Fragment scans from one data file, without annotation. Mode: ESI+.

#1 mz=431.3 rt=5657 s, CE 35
m/z;relative abundance
208.8;34.1
210.8;13.6
213.1;10.5
225.0;24.8
227.0;22.2
239.1;10.7
241.0;8.2
271.2;12.4
319.1;71.5
320.3;11.9
321.0;100.0
322.0;7.6
341.1;10.4
343.0;24.0
356.4;7.4
357.4;8.0
358.7;24.2
359.8;24.1
360.6;60.2
367.1;99.3
371.2;8.8
385.0;58.7
402.8;12.7
413.1;63.0
413.8;11.2
416.0;7.0
419.7;7.1
423.4;9.0

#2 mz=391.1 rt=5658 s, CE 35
m/z;relative abundance
166.9;9.0
227.1;8.4
262.1;12.6
264.0;11.7
277.2;10.9
278.5;8.6
303.2;13.3
304.4;15.4
305.6;9.3
306.6;11.3
316.8;24.1
318.2;20.5
318.9;12.3
330.3;30.2
332.1;16.2
334.2;11.6
335.4;8.2
345.5;8.9
347.1;21.9
347.9;14.6
350.0;14.3
352.3;9.1
362.9;10.2
372.2;55.6
373.3;100.0
374.6;19.4
381.5;10.6
390.7;18.0

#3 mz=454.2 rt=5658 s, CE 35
m/z;relative abundance
188.0;11.8
211.9;12.1
220.1;7.2
224.0;4.7
230.0;9.1
242.0;17.7
260.0;9.8
262.0;50.2
276.2;15.8
278.0;11.4
279.5;7.9
280.1;19.0
288.0;56.1
304.0;8.8
305.9;100.0
316.1;6.5
318.1;16.5
327.1;8.9
328.0;10.0
330.1;6.1
333.8;6.1
336.0;6.8
346.0;20.0
360.1;9.6
378.2;14.2
390.1;23.1
394.2;4.9
436.0;20.6

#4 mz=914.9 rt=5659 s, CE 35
m/z;relative abundance
345.2;21.4
353.3;18.5
354.1;16.6
460.3;31.9
461.5;16.0
468.5;21.2
575.4;30.5
688.6;72.9
689.7;28.4
695.3;100.0
696.1;18.1
751.4;21.7
752.4;23.6
753.6;46.5
791.8;59.5
803.6;29.4
804.5;15.7
805.7;22.6
806.7;26.0
829.4;53.5
833.4;19.9
839.2;19.9
841.6;25.4
842.6;17.2
846.6;29.6
851.3;26.8
852.3;50.9
870.3;41.2

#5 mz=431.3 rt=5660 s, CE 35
m/z;relative abundance
208.9;15.6
211.0;14.3
212.9;9.5
225.0;17.5
226.9;26.4
239.0;8.3
241.1;12.4
243.0;7.8
295.1;4.3
319.0;53.3
320.8;100.0
321.8;5.7
341.1;4.5
342.2;5.8
343.2;22.8
358.9;12.4
360.0;12.3
360.9;42.0
367.2;73.0
370.6;5.4
371.4;9.8
384.9;43.3
387.1;6.1
390.1;4.7
403.0;6.5
407.7;4.2
413.2;66.4
414.4;13.4

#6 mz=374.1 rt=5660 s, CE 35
m/z;relative abundance
172.0;11.6
185.9;13.4
216.0;49.3
233.9;34.7
247.0;18.4
283.7;30.5
286.1;13.0
298.2;36.3
299.2;13.7
300.1;51.5
301.8;24.8
304.1;24.7
310.3;26.2
312.2;16.4
314.3;26.2
316.1;29.2
318.2;18.4
329.5;19.8
330.2;66.1
331.1;18.2
331.9;16.2
332.8;16.1
347.8;24.3
350.8;30.9
355.3;33.5
356.2;100.0
358.4;11.4
373.9;38.9

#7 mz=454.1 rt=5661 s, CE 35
m/z;relative abundance
187.9;13.2
212.1;9.7
220.1;8.9
224.1;7.6
230.0;12.3
242.0;17.1
260.0;9.9
262.1;49.2
276.1;19.3
278.0;11.2
279.5;9.5
280.1;14.0
288.0;61.0
297.4;8.0
304.1;11.1
306.1;100.0
316.2;8.1
318.2;18.4
327.0;9.6
328.2;13.0
346.0;22.9
360.2;14.2
390.0;14.6
393.3;7.2
394.3;7.6
407.9;7.1
435.6;21.5
436.3;7.5

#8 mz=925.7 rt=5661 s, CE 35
m/z;relative abundance
461.4;35.8
485.4;27.3
505.2;23.4
573.4;39.4
575.5;42.2
578.6;23.1
688.8;33.0
689.9;45.6
763.6;22.7
764.3;30.3
786.9;35.9
799.7;26.6
801.3;41.3
804.6;39.0
806.7;65.8
839.2;60.5
848.4;23.2
853.7;22.2
857.0;22.3
860.8;46.3
862.1;57.5
863.2;70.1
868.7;32.9
907.6;100.0
908.6;52.4
909.8;22.3
911.2;39.8
913.7;39.1

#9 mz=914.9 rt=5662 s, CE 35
m/z;relative abundance
345.4;36.2
422.2;17.2
450.4;16.4
460.3;47.5
485.3;39.7
575.4;44.9
688.5;100.0
689.5;14.9
695.0;76.5
696.0;17.8
751.7;62.7
752.9;23.4
785.3;23.7
791.3;46.9
792.1;45.4
803.6;42.1
804.9;24.3
807.2;44.4
822.4;20.8
829.0;57.2
840.8;26.1
852.5;22.8
870.2;35.6
896.6;21.9
898.3;52.7
899.3;19.8
902.4;15.8
903.5;23.3

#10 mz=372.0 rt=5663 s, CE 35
m/z;relative abundance
110.8;10.6
128.9;35.1
146.9;51.6
213.9;9.8
215.2;9.6
240.5;7.5
241.1;31.3
249.3;10.9
257.1;8.1
258.4;10.8
259.1;100.0
282.4;12.6
289.7;8.2
296.1;6.7
297.8;29.8
299.1;10.4
301.7;9.9
311.2;7.5
312.2;12.0
327.2;7.8
328.2;13.7
331.2;6.8
348.8;10.4
353.4;34.8
354.3;59.6
356.1;9.4
362.6;13.5
372.0;14.1

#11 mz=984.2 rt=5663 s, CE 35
m/z;relative abundance
460.6;18.7
597.6;33.0
611.2;14.8
619.7;45.4
629.7;13.3
631.9;38.1
647.6;8.5
679.4;13.9
689.7;10.7
780.3;41.7
811.9;15.2
816.7;45.4
829.0;10.7
838.4;31.2
840.8;35.0
854.0;41.4
868.0;15.5
868.7;68.3
869.5;35.1
908.7;72.3
909.8;73.0
947.0;20.9
965.5;29.1
966.4;51.4
967.0;100.0
967.8;70.1
969.4;30.9
972.6;91.9

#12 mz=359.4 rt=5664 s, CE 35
m/z;relative abundance
211.0;5.9
228.1;4.2
231.9;6.5
237.0;4.0
238.2;3.8
242.9;5.5
268.9;4.1
270.6;3.3
271.4;6.2
283.0;5.0
285.0;9.6
286.3;3.0
287.2;4.5
288.4;4.3
289.1;11.2
294.9;4.4
298.8;100.0
299.6;3.1
300.9;3.6
303.0;10.4
314.9;6.5
316.2;10.4
317.0;15.3
331.4;8.2
335.6;3.5
341.2;20.3
342.2;3.7
349.8;5.1

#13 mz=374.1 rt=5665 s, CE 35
m/z;relative abundance
216.0;30.7
233.9;35.0
256.9;11.0
281.2;9.5
284.4;15.3
287.9;9.4
290.2;12.1
296.7;10.5
297.5;9.2
298.3;14.6
299.0;8.9
300.0;69.4
302.0;21.2
303.1;9.3
304.1;9.5
310.2;17.9
314.2;12.0
315.5;18.6
318.0;40.5
329.6;31.0
330.3;30.1
331.2;22.1
333.1;9.7
346.2;9.5
350.9;19.8
356.0;100.0
357.0;19.1
358.2;9.6

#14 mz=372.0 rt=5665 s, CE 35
m/z;relative abundance
110.8;7.2
129.0;39.8
146.8;46.9
155.8;3.1
214.0;9.3
231.3;2.9
240.3;6.2
240.9;34.2
254.2;5.6
258.4;14.6
259.1;74.2
281.2;3.5
296.6;5.5
297.9;20.8
301.1;3.4
311.3;5.6
312.1;5.6
313.4;4.1
315.3;3.7
327.7;6.4
328.7;4.0
343.1;3.9
347.9;5.9
348.9;3.7
353.3;28.3
354.5;35.4
355.1;100.0
356.2;6.6

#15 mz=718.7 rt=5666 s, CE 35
m/z;relative abundance
325.0;16.5
353.2;18.1
354.2;12.1
420.8;14.0
422.3;12.6
445.9;13.6
450.3;17.5
460.3;26.3
467.4;26.0
468.3;31.6
485.3;30.8
575.4;100.0
576.3;20.6
577.4;17.6
586.6;27.9
588.6;13.6
596.5;16.0
597.4;16.1
626.2;45.6
655.2;18.9
659.0;11.4
661.3;11.3
700.6;20.8
705.1;48.6
705.7;32.3
707.3;13.3
708.9;11.1
709.7;19.8

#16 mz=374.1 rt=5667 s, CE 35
m/z;relative abundance
212.1;21.0
216.2;28.4
233.8;38.0
244.1;15.3
246.8;35.7
259.7;17.4
262.0;17.8
285.8;16.0
298.0;42.8
299.9;100.0
301.7;31.6
302.3;19.7
303.8;21.3
308.2;17.7
309.3;21.4
316.1;41.0
318.1;32.6
330.0;94.1
335.9;21.1
338.2;14.6
347.9;16.4
355.4;22.3
356.3;85.0
357.3;28.7
358.0;14.7
359.1;18.9
362.8;15.3
365.2;28.7

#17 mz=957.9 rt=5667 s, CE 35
m/z;relative abundance
460.2;46.9
481.7;36.7
486.2;26.3
563.5;35.6
578.7;25.7
579.4;26.7
588.7;37.5
689.3;28.0
691.0;36.2
752.2;30.3
786.2;25.1
788.1;33.9
795.9;83.3
796.8;79.0
803.6;36.2
806.3;61.4
816.3;67.5
834.0;56.0
836.5;43.9
837.3;39.1
870.2;100.0
890.5;81.4
891.8;86.5
892.6;29.9
939.6;26.2
940.8;55.2
945.8;35.2
946.4;44.9

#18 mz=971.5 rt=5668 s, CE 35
m/z;relative abundance
323.3;21.1
341.3;16.8
409.2;17.6
444.4;22.0
461.5;17.7
541.5;27.7
544.0;23.6
575.6;44.0
588.4;19.1
638.6;21.5
687.2;24.4
689.5;39.8
695.1;23.0
742.8;51.7
761.3;29.6
786.1;29.9
813.9;18.4
836.1;30.7
852.7;45.4
860.6;23.6
861.7;36.8
881.3;27.1
897.3;54.6
905.0;74.1
918.2;48.2
953.0;58.5
954.2;22.2
957.8;100.0

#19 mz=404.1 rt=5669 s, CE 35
m/z;relative abundance
244.9;15.7
263.0;12.7
265.3;12.9
267.3;18.6
269.8;15.4
278.6;13.8
280.8;12.6
282.5;11.7
284.4;12.4
285.8;10.9
287.1;19.4
288.1;38.0
313.9;16.8
326.1;10.7
330.0;17.7
335.9;17.0
341.6;19.6
343.0;24.3
344.3;14.9
345.3;14.5
359.0;20.8
360.1;14.3
361.4;16.6
385.2;71.1
386.2;100.0
387.2;53.3
392.1;14.8
395.2;31.9

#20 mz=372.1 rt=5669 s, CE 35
m/z;relative abundance
128.9;43.0
146.9;44.2
214.0;8.0
240.8;31.6
252.8;5.3
259.2;100.0
284.1;12.9
294.8;5.7
297.9;17.8
299.2;7.9
300.1;8.2
301.2;6.5
302.2;9.4
308.1;14.2
310.2;6.9
311.7;21.6
315.6;9.8
316.3;9.4
327.2;7.6
328.1;26.5
330.1;9.0
353.6;42.9
354.3;48.9
356.2;15.5
357.7;8.2
362.0;5.9
363.0;12.9
365.5;10.5

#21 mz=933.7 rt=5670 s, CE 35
m/z;relative abundance
460.1;49.8
467.2;22.7
612.8;16.8
632.5;34.1
715.1;26.0
717.5;19.7
745.8;47.6
765.4;27.0
769.6;88.0
772.4;26.2
798.0;48.9
806.7;19.4
810.6;78.0
811.3;42.6
812.3;18.4
813.1;17.2
821.4;18.0
861.9;34.2
870.1;35.2
871.5;37.3
889.8;17.5
890.5;92.4
891.9;29.9
916.0;50.3
917.5;97.3
918.2;65.8
918.9;29.2
921.2;100.0

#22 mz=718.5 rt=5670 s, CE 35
m/z;relative abundance
325.3;15.3
345.2;12.8
353.1;27.6
354.1;13.0
408.9;13.4
422.3;12.2
449.9;12.2
460.5;27.7
467.5;22.8
468.5;18.8
485.2;37.0
575.4;100.0
587.2;12.2
596.6;18.1
625.8;63.8
631.3;13.4
645.8;24.5
651.5;17.0
654.9;20.2
660.8;16.4
700.5;21.9
702.1;23.7
704.4;23.7
705.3;28.1
706.3;13.6
707.5;15.7
708.6;23.6
709.7;17.5

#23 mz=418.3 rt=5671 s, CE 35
m/z;relative abundance
260.1;10.4
270.1;9.6
275.3;10.8
281.3;9.7
282.3;8.7
286.1;14.5
291.1;10.3
298.3;25.8
300.5;8.5
323.9;11.0
328.0;17.8
328.9;11.5
340.0;16.6
341.9;15.4
344.2;11.2
345.0;10.2
346.2;10.3
356.3;10.0
358.0;40.5
361.5;11.2
362.3;13.0
373.9;19.3
375.6;25.5
390.0;11.4
394.8;14.4
400.1;100.0
401.1;94.4
418.0;14.7

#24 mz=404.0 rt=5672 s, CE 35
m/z;relative abundance
211.9;7.2
249.0;8.4
258.1;6.1
262.9;16.3
265.2;7.7
267.0;27.1
269.9;10.4
271.0;9.0
281.4;6.8
287.1;12.6
288.0;11.8
293.3;5.9
316.3;8.8
319.2;5.7
328.0;7.2
330.0;6.6
331.9;10.3
336.3;7.6
342.0;13.9
343.2;10.2
344.1;19.8
347.3;8.0
360.2;14.9
361.5;21.3
380.9;6.1
385.1;100.0
386.2;55.9
387.3;10.3

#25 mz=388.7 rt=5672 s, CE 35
m/z;relative abundance
217.9;12.4
233.8;8.9
261.2;8.3
263.0;12.7
264.0;14.9
272.3;11.0
277.4;9.6
280.9;18.3
282.0;18.9
296.2;11.5
298.1;16.7
311.9;11.3
314.3;9.7
315.4;17.5
316.2;14.1
317.1;13.0
328.1;37.9
332.0;21.6
344.1;18.4
345.2;11.6
346.1;11.0
346.9;10.7
359.9;15.8
364.8;33.8
370.2;80.0
371.3;100.0
379.3;11.7
388.4;20.3

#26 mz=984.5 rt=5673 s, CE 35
m/z;relative abundance
478.2;19.8
486.4;17.2
502.2;14.8
513.3;17.4
566.4;14.6
688.3;15.6
741.2;24.7
773.7;23.8
802.4;17.9
821.6;27.2
840.2;14.9
860.8;41.3
870.8;20.0
873.5;46.5
890.7;50.5
894.7;21.9
899.1;17.3
906.3;73.9
909.6;27.7
912.8;21.0
913.7;16.4
931.0;13.4
965.7;20.6
967.1;50.5
968.0;100.0
969.4;47.6
972.4;26.0
975.5;12.5

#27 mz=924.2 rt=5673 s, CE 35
m/z;relative abundance
468.3;30.6
521.3;34.7
575.6;26.4
581.5;16.5
585.9;21.2
686.0;16.5
688.5;43.8
689.5;25.5
711.5;18.1
741.4;74.2
742.0;59.2
742.7;27.2
751.5;23.4
753.9;29.8
774.6;17.9
800.6;100.0
803.4;44.1
804.5;28.0
806.0;17.2
844.7;26.9
852.8;17.2
855.3;21.6
860.2;16.0
861.1;17.6
862.3;26.1
882.7;16.6
906.3;22.8
912.7;19.4

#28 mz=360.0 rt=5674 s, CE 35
m/z;relative abundance
220.0;8.7
229.9;12.2
233.9;10.8
240.5;9.5
244.1;18.1
246.1;12.3
253.7;13.5
271.4;8.5
273.9;11.5
282.3;8.8
284.2;20.2
286.0;14.0
287.5;11.6
288.4;9.8
290.2;9.5
299.2;23.1
300.1;26.9
301.6;21.2
303.4;13.4
315.3;34.7
316.2;28.2
317.2;21.3
318.1;18.1
331.9;14.3
334.2;9.9
336.8;13.0
341.4;100.0
342.3;69.7

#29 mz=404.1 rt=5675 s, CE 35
m/z;relative abundance
171.9;11.3
245.2;16.9
262.2;20.1
262.9;18.3
263.7;15.2
267.0;11.0
268.0;9.5
276.0;9.5
287.0;19.6
288.2;14.3
318.2;16.5
326.1;11.6
328.1;10.8
330.4;9.3
342.0;18.2
343.3;11.9
344.2;23.3
346.2;9.5
359.7;28.1
360.4;17.8
362.0;15.4
375.9;10.5
385.1;31.2
386.1;100.0
387.2;60.4
388.3;14.9
389.3;9.3
403.8;21.3

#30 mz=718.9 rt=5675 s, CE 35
m/z;relative abundance
294.9;12.0
345.1;15.8
353.2;31.6
354.2;11.9
371.2;10.5
422.2;16.1
423.4;11.6
446.0;18.6
450.2;34.3
460.5;38.2
467.2;26.8
468.3;33.7
485.4;28.5
575.5;100.0
576.5;23.4
577.9;10.7
588.6;16.0
626.2;73.4
651.5;18.3
654.6;14.3
660.8;16.3
675.9;26.4
699.1;10.9
700.4;27.6
701.5;16.7
705.4;12.3
707.4;24.7
709.9;12.4
